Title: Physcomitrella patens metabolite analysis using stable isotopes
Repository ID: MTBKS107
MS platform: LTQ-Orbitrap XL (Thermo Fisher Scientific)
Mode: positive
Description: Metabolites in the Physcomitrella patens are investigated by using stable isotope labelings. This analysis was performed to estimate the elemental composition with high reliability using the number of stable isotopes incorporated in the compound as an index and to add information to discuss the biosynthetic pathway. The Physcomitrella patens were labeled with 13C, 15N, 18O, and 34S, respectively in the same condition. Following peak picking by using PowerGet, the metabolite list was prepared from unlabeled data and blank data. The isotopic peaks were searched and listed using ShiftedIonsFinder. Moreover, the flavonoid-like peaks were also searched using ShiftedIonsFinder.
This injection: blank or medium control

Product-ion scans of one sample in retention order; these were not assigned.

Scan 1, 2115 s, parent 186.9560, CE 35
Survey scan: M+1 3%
97.010 [1615] 114.975 [2839] 125.031 [2304] 129.016 [644] 136.037 [212] 138.098 [151] 142.906 [2575] 145.982 [9999] 163.986 [765] 169.148 [142] 177.218 [433]

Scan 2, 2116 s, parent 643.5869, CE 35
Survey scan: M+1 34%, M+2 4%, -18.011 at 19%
355.974 [1207] 391.004 [1391] 394.435 [1340] 429.786 [2442] 469.338 [1302] 504.829 [1938] 522.685 [1116] 531.668 [985] 568.973 [2143] 607.335 [1278] 607.936 [2461] 616.642 [972] 619.735 [1081] 625.342 [9999]

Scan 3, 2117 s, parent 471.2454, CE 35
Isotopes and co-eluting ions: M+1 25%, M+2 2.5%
176.979 [1205] 194.864 [278] 215.963 [359] 217.964 [7612] 219.999 [251] 233.968 [181] 247.900 [185] 275.718 [176] 384.069 [713] 424.927 [354] 428.158 [432] 429.917 [9999] 431.134 [454] 445.510 [228]

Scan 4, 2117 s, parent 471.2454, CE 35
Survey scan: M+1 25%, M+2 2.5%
176.952 [965] 217.928 [4387] 218.988 [2323] 229.106 [737] 243.250 [570] 385.182 [355] 425.007 [684] 426.099 [475] 430.077 [3798] 431.000 [9999] 447.275 [1003] 448.134 [1301] 448.875 [1396] 454.332 [445]

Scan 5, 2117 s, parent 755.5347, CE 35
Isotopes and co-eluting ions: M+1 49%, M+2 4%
429.146 [861] 461.393 [959] 484.477 [707] 502.436 [1503] 565.264 [844] 643.381 [1125] 687.385 [1087] 695.782 [4130] 713.185 [3542] 714.073 [9999] 718.411 [705] 725.817 [1106] 730.988 [1089] 738.547 [886]

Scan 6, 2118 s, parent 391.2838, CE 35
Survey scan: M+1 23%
133.126 [208] 149.058 [9999] 167.156 [2237] 195.181 [538] 258.964 [111] 259.725 [187] 279.022 [3064] 341.236 [876] 342.275 [857] 350.180 [124] 356.257 [149] 359.375 [184] 372.331 [171] 373.225 [625]

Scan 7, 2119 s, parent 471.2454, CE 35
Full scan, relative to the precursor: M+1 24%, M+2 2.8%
176.972 [1160] 194.975 [238] 215.943 [365] 217.966 [7792] 233.857 [222] 261.761 [193] 384.177 [555] 415.319 [185] 424.809 [300] 428.008 [551] 429.944 [9999] 431.045 [447] 446.049 [262] 447.361 [2539]

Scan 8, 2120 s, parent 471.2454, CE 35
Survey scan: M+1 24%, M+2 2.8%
177.035 [958] 217.976 [4646] 219.070 [2214] 229.089 [907] 229.999 [332] 243.111 [804] 385.026 [381] 425.163 [409] 426.144 [352] 430.205 [6000] 431.033 [9999] 447.291 [1193] 447.944 [386] 448.710 [2556]

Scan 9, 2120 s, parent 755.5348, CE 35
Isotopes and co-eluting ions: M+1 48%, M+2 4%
461.106 [764] 642.265 [673] 692.786 [839] 695.027 [668] 695.979 [5649] 699.351 [850] 706.703 [763] 713.857 [9999] 727.787 [666] 730.462 [760] 731.690 [2237] 736.693 [1489] 737.594 [1529] 748.157 [871]

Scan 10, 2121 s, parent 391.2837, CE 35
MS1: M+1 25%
149.054 [9999] 167.055 [1954] 177.212 [145] 195.115 [290] 259.910 [713] 260.800 [258] 278.868 [2729] 298.898 [112] 342.291 [746] 356.027 [160] 358.993 [200] 369.929 [193] 373.312 [367]

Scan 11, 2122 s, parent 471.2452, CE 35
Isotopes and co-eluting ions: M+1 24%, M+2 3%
176.993 [1171] 195.025 [282] 215.953 [420] 217.968 [7865] 220.068 [206] 233.906 [208] 384.128 [572] 415.286 [258] 425.027 [223] 428.081 [478] 429.917 [9999] 431.105 [436] 445.875 [297] 447.353 [2676]

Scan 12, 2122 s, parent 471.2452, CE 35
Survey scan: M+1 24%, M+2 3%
173.062 [370] 176.907 [1117] 217.988 [5253] 218.954 [1944] 219.911 [330] 229.054 [1061] 230.089 [455] 243.124 [665] 385.255 [489] 425.290 [440] 429.967 [8041] 431.071 [9999] 446.909 [593] 447.681 [2084]

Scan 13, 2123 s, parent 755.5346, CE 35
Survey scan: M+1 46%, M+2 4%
444.250 [1980] 461.400 [1312] 499.994 [3203] 612.749 [2529] 685.588 [1861] 695.779 [4938] 696.469 [2812] 709.001 [2440] 713.647 [9999] 714.312 [6240] 730.584 [1355] 731.409 [5097] 736.164 [1772] 737.101 [2264]

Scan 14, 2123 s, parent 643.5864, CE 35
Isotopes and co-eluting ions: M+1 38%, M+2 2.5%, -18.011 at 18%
269.171 [3166] 355.215 [2639] 371.145 [2319] 388.249 [3183] 495.890 [2619] 546.296 [2301] 567.361 [2688] 579.202 [3408] 596.936 [5190] 608.383 [2356] 609.563 [4382] 615.920 [8686] 625.207 [9999] 626.733 [2778]

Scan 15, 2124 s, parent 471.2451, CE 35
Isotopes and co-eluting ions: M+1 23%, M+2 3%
176.980 [1467] 195.001 [374] 216.008 [511] 217.928 [9921] 220.041 [248] 247.796 [211] 384.193 [721] 424.865 [348] 428.072 [585] 429.422 [2357] 430.065 [9999] 430.971 [399] 445.733 [304] 447.286 [3029]

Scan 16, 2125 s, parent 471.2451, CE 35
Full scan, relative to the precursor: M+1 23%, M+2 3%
173.141 [256] 177.032 [911] 178.052 [369] 217.999 [4155] 218.979 [2220] 229.047 [554] 242.964 [292] 299.361 [214] 385.159 [561] 425.195 [239] 429.994 [3581] 431.002 [9999] 446.833 [613] 447.792 [1548]

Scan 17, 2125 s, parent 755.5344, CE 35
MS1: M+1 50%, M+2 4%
365.311 [839] 442.192 [625] 502.479 [1066] 695.976 [4143] 696.709 [1166] 699.454 [1919] 708.599 [529] 713.201 [1777] 714.021 [9999] 730.079 [1417] 732.000 [1615] 736.869 [2556] 737.565 [1066] 738.229 [788]

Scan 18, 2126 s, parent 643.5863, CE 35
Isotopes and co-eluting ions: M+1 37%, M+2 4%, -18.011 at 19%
267.172 [2658] 372.040 [1560] 388.783 [1688] 404.461 [2602] 413.290 [1559] 531.545 [4633] 537.200 [2566] 580.195 [1770] 583.332 [3191] 597.548 [3896] 600.150 [1473] 608.117 [1726] 624.962 [9999] 625.603 [1444]

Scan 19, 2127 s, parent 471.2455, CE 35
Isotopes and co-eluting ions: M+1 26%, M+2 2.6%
177.045 [1290] 195.018 [281] 216.007 [440] 217.990 [7734] 219.968 [234] 234.034 [184] 384.067 [536] 415.367 [198] 424.956 [268] 428.014 [543] 429.898 [9999] 431.025 [393] 445.667 [318] 447.350 [2761]

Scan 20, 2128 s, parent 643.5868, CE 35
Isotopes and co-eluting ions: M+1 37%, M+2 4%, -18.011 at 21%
272.951 [3781] 340.958 [3769] 346.073 [6767] 371.791 [4941] 391.344 [3730] 406.925 [4152] 468.940 [9999] 493.125 [3674] 555.640 [6093] 618.819 [3608] 624.245 [9511] 625.485 [6108] 626.354 [5004] 628.380 [5341]

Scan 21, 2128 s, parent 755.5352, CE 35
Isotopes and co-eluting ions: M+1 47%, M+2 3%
501.990 [1432] 681.414 [1294] 695.288 [1988] 696.073 [2119] 699.592 [2013] 713.273 [5224] 714.127 [9999] 731.490 [3598] 732.273 [961] 737.228 [1038] 738.562 [1267] 747.187 [1054] 748.429 [1446] 753.981 [1066]

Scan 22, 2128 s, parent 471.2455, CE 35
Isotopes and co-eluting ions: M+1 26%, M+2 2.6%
177.053 [765] 178.096 [313] 218.005 [4428] 219.037 [1996] 229.077 [521] 243.115 [496] 270.189 [243] 384.048 [347] 385.237 [387] 425.069 [476] 426.223 [353] 429.922 [4799] 431.067 [9999] 447.794 [1985]

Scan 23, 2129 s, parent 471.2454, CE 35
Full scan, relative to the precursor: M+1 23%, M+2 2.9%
176.984 [1186] 195.033 [328] 216.147 [310] 218.008 [7607] 233.940 [232] 247.920 [173] 384.141 [646] 424.868 [262] 427.947 [321] 429.908 [9999] 431.001 [595] 445.854 [370] 446.932 [726] 447.721 [1691]

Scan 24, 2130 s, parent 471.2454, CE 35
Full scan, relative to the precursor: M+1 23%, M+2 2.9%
177.007 [1062] 217.963 [4365] 218.983 [2405] 220.007 [300] 229.077 [659] 233.896 [262] 242.855 [477] 385.273 [432] 430.036 [3178] 431.123 [9999] 446.158 [261] 447.170 [698] 447.850 [1384] 448.701 [1651]

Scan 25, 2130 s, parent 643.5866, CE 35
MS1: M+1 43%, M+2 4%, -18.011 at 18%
350.286 [1154] 355.273 [1329] 371.873 [1936] 446.129 [957] 530.786 [3071] 550.896 [716] 558.767 [1169] 569.239 [1568] 584.294 [807] 597.109 [2073] 601.273 [1942] 612.343 [1345] 625.207 [9999] 627.540 [1012]

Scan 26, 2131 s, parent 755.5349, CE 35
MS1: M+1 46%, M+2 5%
345.257 [355] 443.941 [473] 498.836 [453] 516.310 [492] 600.384 [502] 612.164 [347] 651.467 [362] 696.271 [2025] 708.435 [980] 713.990 [9999] 731.792 [2368] 736.523 [1263] 737.207 [1470] 746.177 [678]

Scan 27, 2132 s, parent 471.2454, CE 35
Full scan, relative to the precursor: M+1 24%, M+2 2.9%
176.975 [1251] 195.032 [355] 215.926 [331] 217.982 [7914] 219.986 [172] 233.958 [206] 247.738 [184] 384.239 [507] 415.433 [168] 424.949 [197] 428.047 [429] 429.931 [9999] 431.030 [360] 446.482 [820]

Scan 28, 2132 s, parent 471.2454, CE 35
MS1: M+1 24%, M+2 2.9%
177.041 [815] 178.005 [447] 218.008 [4538] 219.049 [2646] 229.132 [330] 243.158 [388] 384.471 [449] 385.279 [682] 429.738 [467] 430.347 [3759] 431.163 [9999] 446.220 [358] 447.052 [403] 447.695 [906]

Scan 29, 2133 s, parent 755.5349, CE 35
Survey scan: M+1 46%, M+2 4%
444.005 [735] 531.003 [1206] 616.585 [855] 681.027 [1210] 696.239 [2318] 699.044 [893] 699.920 [1237] 713.160 [1671] 714.026 [9999] 714.678 [1999] 719.600 [923] 721.506 [1094] 731.617 [1091] 737.151 [3908]

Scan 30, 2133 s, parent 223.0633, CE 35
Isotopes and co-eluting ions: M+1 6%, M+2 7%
193.163 [115] 207.063 [9999] 209.111 [879]

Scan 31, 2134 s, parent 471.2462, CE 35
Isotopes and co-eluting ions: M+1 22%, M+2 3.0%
177.070 [1396] 195.080 [412] 215.984 [547] 217.948 [9086] 384.359 [565] 415.335 [257] 424.829 [319] 428.081 [642] 429.413 [1766] 430.071 [9999] 431.168 [307] 445.740 [455] 446.483 [467] 447.432 [2927]

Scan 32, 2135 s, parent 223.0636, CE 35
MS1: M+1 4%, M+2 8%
207.084 [9999] 209.125 [963]

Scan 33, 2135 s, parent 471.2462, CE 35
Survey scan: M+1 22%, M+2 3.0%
177.002 [1372] 218.000 [6186] 218.935 [2428] 228.144 [345] 229.109 [967] 233.799 [323] 243.104 [709] 385.083 [546] 425.092 [623] 429.978 [7333] 431.052 [9999] 446.476 [734] 447.530 [2258] 448.479 [2373]

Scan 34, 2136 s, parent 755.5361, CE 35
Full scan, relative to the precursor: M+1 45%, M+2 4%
501.944 [1410] 628.080 [862] 634.963 [1021] 695.752 [3093] 699.428 [1411] 709.396 [974] 713.126 [1985] 713.979 [9999] 723.346 [561] 731.390 [3676] 732.530 [815] 734.460 [644] 737.484 [1952] 739.549 [785]

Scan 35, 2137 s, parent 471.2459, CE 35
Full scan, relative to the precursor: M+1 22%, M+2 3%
176.963 [1405] 195.082 [243] 216.018 [415] 217.981 [8505] 247.837 [201] 384.120 [763] 415.206 [226] 424.968 [226] 427.942 [520] 429.151 [661] 429.976 [9999] 430.995 [538] 446.361 [361] 447.495 [2619]

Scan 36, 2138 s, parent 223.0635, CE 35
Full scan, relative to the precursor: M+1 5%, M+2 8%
207.094 [9999] 209.010 [936]

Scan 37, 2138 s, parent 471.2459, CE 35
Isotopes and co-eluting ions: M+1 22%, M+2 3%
176.964 [987] 217.979 [4924] 218.952 [2088] 229.142 [534] 243.097 [813] 385.222 [378] 425.091 [577] 426.267 [436] 429.942 [6611] 431.017 [9999] 447.067 [1185] 448.104 [2658] 448.941 [832] 453.449 [623]

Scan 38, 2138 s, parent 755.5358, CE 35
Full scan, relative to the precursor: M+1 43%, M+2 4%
247.188 [1077] 461.116 [1843] 501.429 [881] 502.340 [742] 651.579 [1495] 656.802 [761] 680.647 [861] 696.231 [3112] 699.521 [1594] 709.685 [1229] 713.926 [9999] 731.597 [1540] 734.667 [804] 737.204 [3164]

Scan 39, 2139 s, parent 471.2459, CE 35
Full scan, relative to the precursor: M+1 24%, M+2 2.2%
176.953 [1506] 195.012 [329] 216.032 [496] 218.001 [9740] 233.883 [274] 384.176 [807] 415.265 [231] 424.978 [304] 428.004 [618] 429.383 [1857] 429.984 [9999] 431.055 [520] 445.788 [381] 446.778 [994]

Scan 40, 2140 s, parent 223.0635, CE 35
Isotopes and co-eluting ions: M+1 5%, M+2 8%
207.072 [9999] 209.054 [966]

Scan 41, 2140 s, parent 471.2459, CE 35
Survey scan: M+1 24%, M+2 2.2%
177.020 [1017] 217.975 [4199] 219.036 [2451] 229.025 [644] 243.119 [571] 385.155 [558] 425.364 [671] 429.976 [4541] 430.973 [9999] 446.142 [387] 446.901 [645] 447.507 [1422] 448.497 [2134] 453.269 [473]

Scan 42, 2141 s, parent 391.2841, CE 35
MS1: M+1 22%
149.119 [9999] 167.067 [2722] 195.196 [339] 277.769 [120] 278.858 [3762] 341.237 [982] 342.284 [944] 356.117 [135] 359.116 [115] 360.122 [146] 370.172 [270] 372.184 [170] 373.205 [526] 374.107 [182]

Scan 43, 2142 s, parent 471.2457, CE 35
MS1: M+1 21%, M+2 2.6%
177.009 [1566] 194.982 [297] 216.017 [442] 217.993 [9340] 220.064 [265] 233.938 [261] 384.145 [822] 425.114 [279] 428.093 [643] 429.374 [1832] 429.988 [9999] 431.036 [393] 445.848 [545] 447.361 [3220]

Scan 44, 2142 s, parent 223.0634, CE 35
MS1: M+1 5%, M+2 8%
207.091 [9999] 209.038 [945]

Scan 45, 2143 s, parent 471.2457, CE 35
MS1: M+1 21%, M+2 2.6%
177.051 [1247] 217.996 [5644] 219.027 [2219] 229.008 [726] 242.977 [930] 385.227 [448] 425.250 [458] 430.036 [6928] 431.028 [9999] 446.161 [486] 447.426 [1865] 448.444 [2590] 453.302 [853] 454.216 [465]

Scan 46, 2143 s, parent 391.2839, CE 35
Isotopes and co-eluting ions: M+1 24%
149.046 [9999] 167.017 [2225] 195.110 [210] 258.896 [169] 260.240 [503] 260.887 [210] 279.052 [2423] 333.406 [116] 341.162 [937] 342.313 [876] 359.027 [218] 369.806 [313] 373.320 [465] 381.838 [111]

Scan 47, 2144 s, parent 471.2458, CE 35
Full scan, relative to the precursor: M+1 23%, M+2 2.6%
176.959 [1263] 194.976 [304] 216.124 [418] 217.941 [7836] 261.890 [199] 384.085 [675] 415.216 [207] 424.788 [267] 427.978 [552] 429.944 [9999] 430.920 [420] 445.717 [302] 447.282 [2693] 453.301 [186]

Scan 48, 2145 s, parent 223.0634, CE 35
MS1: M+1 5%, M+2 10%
207.145 [9999] 208.995 [702]

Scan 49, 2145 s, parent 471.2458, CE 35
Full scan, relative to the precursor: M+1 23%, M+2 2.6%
176.995 [1149] 177.982 [422] 217.965 [4968] 219.081 [2015] 229.108 [691] 243.113 [681] 385.137 [568] 425.088 [710] 429.959 [7480] 431.076 [9999] 446.710 [848] 447.741 [2517] 448.836 [1678] 454.441 [396]

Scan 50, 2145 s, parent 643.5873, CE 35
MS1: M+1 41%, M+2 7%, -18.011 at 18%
323.336 [4770] 481.282 [3215] 527.533 [3171] 531.414 [9999] 545.440 [2986] 566.520 [4257] 576.449 [3608] 596.994 [4357] 599.034 [5214] 601.884 [3139] 620.101 [5336] 625.807 [7309] 627.098 [2832] 628.437 [2995]

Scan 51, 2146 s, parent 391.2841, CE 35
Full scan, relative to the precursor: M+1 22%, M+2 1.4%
149.085 [9999] 167.086 [2230] 195.217 [310] 259.788 [554] 278.154 [284] 278.948 [3188] 341.254 [925] 342.330 [566] 345.290 [160] 349.322 [115] 350.182 [270] 360.050 [208] 370.815 [256] 373.181 [527]

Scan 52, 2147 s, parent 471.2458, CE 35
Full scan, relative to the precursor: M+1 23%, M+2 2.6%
176.942 [1272] 195.057 [355] 216.029 [379] 217.989 [7944] 220.016 [213] 234.003 [167] 247.857 [166] 384.094 [718] 415.204 [200] 425.009 [160] 427.973 [535] 429.949 [9999] 431.058 [367] 447.306 [2793]

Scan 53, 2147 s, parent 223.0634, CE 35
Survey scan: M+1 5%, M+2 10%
207.102 [9999] 209.004 [896]

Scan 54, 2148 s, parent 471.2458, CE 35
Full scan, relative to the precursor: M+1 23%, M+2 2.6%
176.928 [959] 217.983 [3469] 218.942 [2932] 229.084 [583] 242.973 [356] 276.813 [252] 385.186 [401] 425.404 [467] 429.962 [2199] 430.989 [9999] 446.925 [347] 448.392 [2024] 453.246 [454] 454.301 [303]

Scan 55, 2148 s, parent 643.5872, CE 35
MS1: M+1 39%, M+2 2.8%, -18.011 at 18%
251.145 [5761] 269.105 [6469] 342.323 [3266] 417.039 [6957] 439.104 [5712] 525.082 [3889] 531.672 [9999] 545.694 [7323] 555.078 [8437] 581.438 [4975] 601.949 [5107] 611.975 [2920] 625.341 [8471] 626.546 [3056]

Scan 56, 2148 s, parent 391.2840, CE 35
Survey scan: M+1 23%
137.174 [134] 149.073 [9999] 167.074 [2058] 195.142 [356] 260.170 [778] 261.069 [115] 278.323 [648] 278.953 [2414] 341.264 [843] 342.301 [1183] 355.207 [118] 359.073 [175] 360.059 [157] 373.329 [262]

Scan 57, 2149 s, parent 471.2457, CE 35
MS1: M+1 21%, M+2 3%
176.967 [1207] 194.916 [293] 215.980 [411] 217.974 [7934] 220.061 [225] 247.855 [206] 384.129 [753] 425.059 [216] 427.930 [478] 429.969 [9999] 430.951 [288] 445.738 [322] 447.516 [2110] 455.954 [246]

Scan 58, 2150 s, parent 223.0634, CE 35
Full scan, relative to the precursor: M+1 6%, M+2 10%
205.186 [122] 207.058 [9999] 209.078 [960]

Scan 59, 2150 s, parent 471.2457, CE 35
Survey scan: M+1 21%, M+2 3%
177.055 [979] 217.973 [4880] 218.996 [2622] 229.134 [449] 385.199 [635] 416.305 [430] 425.450 [498] 430.145 [3191] 430.998 [9999] 446.212 [332] 447.414 [1023] 448.105 [591] 448.764 [2120] 454.402 [392]

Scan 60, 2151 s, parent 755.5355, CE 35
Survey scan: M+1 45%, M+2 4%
353.175 [1037] 527.448 [1237] 611.500 [1506] 655.712 [856] 695.954 [8363] 699.720 [1063] 702.522 [1618] 708.754 [1667] 713.364 [3806] 714.094 [9999] 731.729 [903] 737.027 [1312] 737.880 [2807] 746.491 [1306]

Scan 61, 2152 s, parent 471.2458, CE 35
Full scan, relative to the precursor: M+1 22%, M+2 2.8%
177.034 [1356] 194.909 [355] 216.044 [475] 217.924 [9403] 247.857 [276] 261.863 [252] 384.239 [782] 425.209 [272] 427.921 [634] 429.411 [1976] 430.083 [9999] 431.076 [392] 445.666 [420] 447.321 [3208]

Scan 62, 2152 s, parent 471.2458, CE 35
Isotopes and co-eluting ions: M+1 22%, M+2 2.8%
176.957 [1008] 178.110 [430] 217.947 [4209] 219.032 [2359] 228.984 [424] 243.962 [311] 385.308 [435] 416.291 [354] 425.974 [456] 430.150 [3779] 431.026 [9999] 446.967 [601] 447.804 [1174] 448.660 [1682]

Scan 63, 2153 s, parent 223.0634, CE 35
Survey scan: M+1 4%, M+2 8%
205.187 [140] 207.064 [9999] 209.103 [873]

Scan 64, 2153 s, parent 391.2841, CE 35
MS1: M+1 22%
149.069 [9999] 167.086 [2649] 195.178 [237] 259.939 [509] 260.766 [400] 278.278 [566] 278.952 [2666] 341.194 [1174] 342.321 [1019] 355.828 [135] 360.156 [126] 367.707 [108] 369.983 [262] 372.909 [281]

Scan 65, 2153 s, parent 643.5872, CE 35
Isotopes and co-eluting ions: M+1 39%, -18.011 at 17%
298.005 [4262] 343.291 [1025] 381.466 [1124] 417.461 [1063] 445.065 [1219] 450.719 [1136] 531.551 [6733] 545.148 [1743] 563.376 [1299] 601.959 [3330] 607.234 [2846] 625.024 [9999] 625.818 [5561] 634.078 [2678]

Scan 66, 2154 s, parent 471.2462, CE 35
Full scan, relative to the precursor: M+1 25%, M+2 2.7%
176.964 [1198] 194.991 [349] 216.006 [412] 217.932 [7436] 233.938 [202] 247.852 [216] 384.074 [732] 415.246 [234] 427.934 [377] 429.929 [9999] 431.017 [469] 445.842 [449] 446.889 [1048] 447.710 [1579]

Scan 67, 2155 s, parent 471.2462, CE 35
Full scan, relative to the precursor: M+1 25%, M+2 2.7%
177.023 [770] 178.009 [249] 217.911 [3659] 219.034 [2438] 229.142 [299] 243.099 [250] 257.149 [234] 262.200 [272] 385.132 [409] 425.051 [235] 426.163 [522] 430.117 [3171] 431.015 [9999] 454.137 [266]

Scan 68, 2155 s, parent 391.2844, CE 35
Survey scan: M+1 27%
149.108 [9999] 167.064 [2434] 259.999 [721] 278.806 [2778] 341.172 [909] 342.187 [875] 355.989 [112] 359.260 [189] 373.145 [343]

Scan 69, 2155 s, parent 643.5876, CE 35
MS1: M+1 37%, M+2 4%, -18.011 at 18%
345.137 [2788] 372.202 [2291] 385.045 [2983] 389.711 [2539] 434.001 [5317] 453.038 [3005] 497.480 [2340] 516.166 [3003] 531.618 [7372] 539.706 [2229] 597.370 [2234] 625.002 [9999] 625.736 [3674] 634.113 [3840]

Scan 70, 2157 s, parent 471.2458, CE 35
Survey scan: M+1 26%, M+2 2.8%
177.045 [1429] 194.934 [395] 215.971 [460] 217.949 [9071] 220.003 [295] 247.736 [278] 384.134 [723] 415.172 [272] 424.922 [268] 427.994 [543] 429.424 [2148] 430.027 [9999] 431.010 [412] 445.478 [323]

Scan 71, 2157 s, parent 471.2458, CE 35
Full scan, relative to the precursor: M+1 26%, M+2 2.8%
176.969 [1267] 178.009 [465] 194.996 [297] 217.971 [5366] 218.938 [2697] 229.072 [645] 243.000 [521] 244.186 [283] 247.830 [457] 385.148 [685] 430.229 [4213] 431.024 [9999] 447.284 [1394] 448.534 [2719]

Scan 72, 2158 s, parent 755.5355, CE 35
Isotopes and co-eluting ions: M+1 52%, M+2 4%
461.703 [618] 479.098 [1003] 483.245 [839] 696.064 [2414] 699.273 [590] 708.902 [651] 711.071 [984] 713.296 [3667] 714.016 [9999] 730.645 [1896] 731.823 [1509] 736.774 [1216] 737.572 [1137] 745.358 [588]

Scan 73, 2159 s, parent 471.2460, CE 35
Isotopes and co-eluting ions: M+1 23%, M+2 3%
177.085 [1555] 195.036 [337] 216.056 [524] 217.977 [9472] 247.791 [300] 384.040 [843] 424.935 [348] 427.989 [604] 429.388 [1996] 429.990 [9999] 431.003 [570] 445.864 [370] 446.880 [1384] 447.720 [1963]

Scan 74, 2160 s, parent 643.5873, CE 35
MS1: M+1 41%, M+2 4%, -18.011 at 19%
223.230 [2270] 347.041 [2363] 367.439 [2103] 383.364 [3606] 465.549 [2558] 517.202 [1966] 531.493 [9999] 537.810 [2763] 570.204 [4672] 580.204 [2522] 584.730 [5273] 589.621 [3708] 602.257 [2783] 625.429 [6655]

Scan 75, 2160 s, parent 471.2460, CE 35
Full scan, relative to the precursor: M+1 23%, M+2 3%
177.065 [1052] 217.955 [4238] 218.979 [2646] 220.022 [399] 229.183 [375] 230.071 [400] 384.429 [318] 385.248 [324] 425.307 [355] 430.097 [2973] 431.112 [9999] 447.195 [834] 447.946 [882] 448.789 [1527]

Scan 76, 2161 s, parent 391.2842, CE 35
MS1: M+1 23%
121.163 [117] 149.074 [9999] 166.989 [2627] 260.157 [275] 260.769 [530] 278.290 [255] 279.040 [2573] 341.215 [1219] 342.257 [839] 359.009 [103] 359.966 [134] 369.781 [133] 373.130 [558]

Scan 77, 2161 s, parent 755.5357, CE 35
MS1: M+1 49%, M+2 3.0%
297.306 [796] 461.460 [981] 553.491 [638] 568.947 [857] 591.209 [776] 663.188 [948] 682.555 [996] 695.928 [2651] 698.245 [790] 708.798 [973] 714.161 [9999] 731.561 [1802] 732.239 [986] 739.504 [525]

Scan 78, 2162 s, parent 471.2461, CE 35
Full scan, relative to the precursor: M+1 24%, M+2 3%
176.966 [1629] 194.937 [351] 215.999 [523] 218.003 [9706] 233.769 [328] 384.073 [911] 415.290 [296] 424.915 [316] 428.081 [572] 429.491 [2707] 430.101 [9999] 431.020 [388] 446.232 [665] 447.426 [3017]

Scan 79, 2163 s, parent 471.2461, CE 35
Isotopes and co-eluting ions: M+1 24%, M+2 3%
176.929 [749] 178.095 [518] 217.973 [4836] 219.008 [2044] 220.048 [331] 229.123 [693] 243.024 [662] 385.178 [439] 425.257 [621] 429.982 [5048] 430.972 [9999] 446.008 [412] 447.099 [1083] 447.788 [1019]

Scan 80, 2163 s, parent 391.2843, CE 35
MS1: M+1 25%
149.038 [9999] 166.974 [2055] 260.071 [286] 260.729 [464] 278.257 [278] 279.010 [2629] 298.871 [106] 341.174 [1182] 342.274 [705] 358.865 [169] 359.770 [110] 373.249 [406] 374.022 [126]

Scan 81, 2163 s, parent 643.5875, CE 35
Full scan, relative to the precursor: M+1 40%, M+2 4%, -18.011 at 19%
291.110 [933] 298.337 [923] 319.182 [1267] 332.370 [1232] 371.215 [2095] 371.890 [3425] 455.511 [1452] 531.353 [2080] 580.252 [1285] 602.180 [2612] 613.758 [1088] 619.594 [1915] 625.333 [9999] 626.934 [3576]

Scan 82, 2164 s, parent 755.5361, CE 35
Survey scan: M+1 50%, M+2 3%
387.085 [1164] 431.240 [950] 451.514 [1052] 512.496 [1196] 639.665 [940] 643.488 [1184] 695.943 [2319] 709.341 [884] 713.224 [3108] 714.198 [9999] 716.263 [925] 731.159 [3359] 736.727 [1189] 740.637 [987]

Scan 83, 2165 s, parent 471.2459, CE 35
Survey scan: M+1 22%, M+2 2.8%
177.067 [1207] 194.930 [269] 216.143 [341] 217.942 [7675] 220.091 [234] 384.264 [581] 415.395 [218] 424.857 [258] 427.990 [558] 429.928 [9999] 431.076 [330] 446.210 [563] 447.247 [1390] 447.853 [879]

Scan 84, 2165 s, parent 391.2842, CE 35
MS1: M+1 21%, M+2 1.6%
149.066 [9999] 167.052 [2798] 195.133 [366] 251.063 [112] 259.279 [130] 278.853 [3029] 341.212 [1048] 342.361 [902] 355.215 [109] 359.038 [228] 360.167 [248] 370.177 [310] 373.081 [461] 373.987 [143]

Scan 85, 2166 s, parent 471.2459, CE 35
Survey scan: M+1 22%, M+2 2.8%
177.025 [1065] 217.924 [6782] 219.078 [3327] 229.083 [1423] 243.193 [1224] 244.040 [599] 385.049 [563] 425.155 [654] 426.126 [534] 430.145 [7807] 431.022 [9999] 447.426 [2452] 448.202 [992] 448.903 [1556]

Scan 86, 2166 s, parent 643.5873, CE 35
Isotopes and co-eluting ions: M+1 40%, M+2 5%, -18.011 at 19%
267.210 [3515] 344.834 [2856] 371.054 [3344] 371.923 [5151] 474.151 [2724] 493.457 [3103] 531.498 [4565] 541.256 [2885] 576.622 [3344] 579.871 [4426] 593.929 [7900] 602.031 [7782] 624.998 [9999] 625.668 [3203]

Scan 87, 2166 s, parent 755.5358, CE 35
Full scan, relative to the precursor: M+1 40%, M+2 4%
429.245 [1588] 456.823 [1344] 468.005 [2861] 510.322 [1977] 624.163 [1471] 642.604 [1743] 643.620 [1505] 681.170 [1588] 695.778 [8046] 712.195 [2074] 713.736 [9999] 714.357 [5078] 731.261 [1493] 737.169 [6562]

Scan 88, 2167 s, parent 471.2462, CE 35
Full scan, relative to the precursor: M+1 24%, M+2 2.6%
177.024 [1205] 194.957 [323] 216.067 [417] 217.971 [7655] 220.035 [181] 247.911 [204] 384.130 [623] 415.243 [186] 424.904 [274] 428.038 [646] 429.918 [9999] 430.967 [298] 446.303 [948] 455.910 [184]

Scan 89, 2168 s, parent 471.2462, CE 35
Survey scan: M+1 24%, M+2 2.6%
177.000 [781] 178.010 [313] 217.944 [5209] 219.002 [1738] 229.071 [665] 243.068 [462] 384.324 [330] 416.231 [329] 425.236 [534] 429.991 [4682] 431.004 [9999] 447.335 [1066] 448.185 [2041] 448.978 [831]

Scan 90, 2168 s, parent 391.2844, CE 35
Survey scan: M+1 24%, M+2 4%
149.065 [9999] 167.070 [2163] 278.832 [3105] 341.293 [705] 342.357 [1044] 355.867 [216] 359.268 [134] 360.207 [139] 370.242 [295] 372.192 [123] 373.209 [471]

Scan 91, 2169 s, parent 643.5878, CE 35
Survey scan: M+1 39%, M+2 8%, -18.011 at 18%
370.839 [1648] 388.904 [1210] 446.309 [1446] 493.302 [1294] 495.043 [4919] 529.605 [1446] 531.341 [9027] 565.892 [1496] 569.368 [5239] 597.665 [1698] 598.634 [5566] 601.843 [3625] 607.604 [4189] 625.089 [9999]
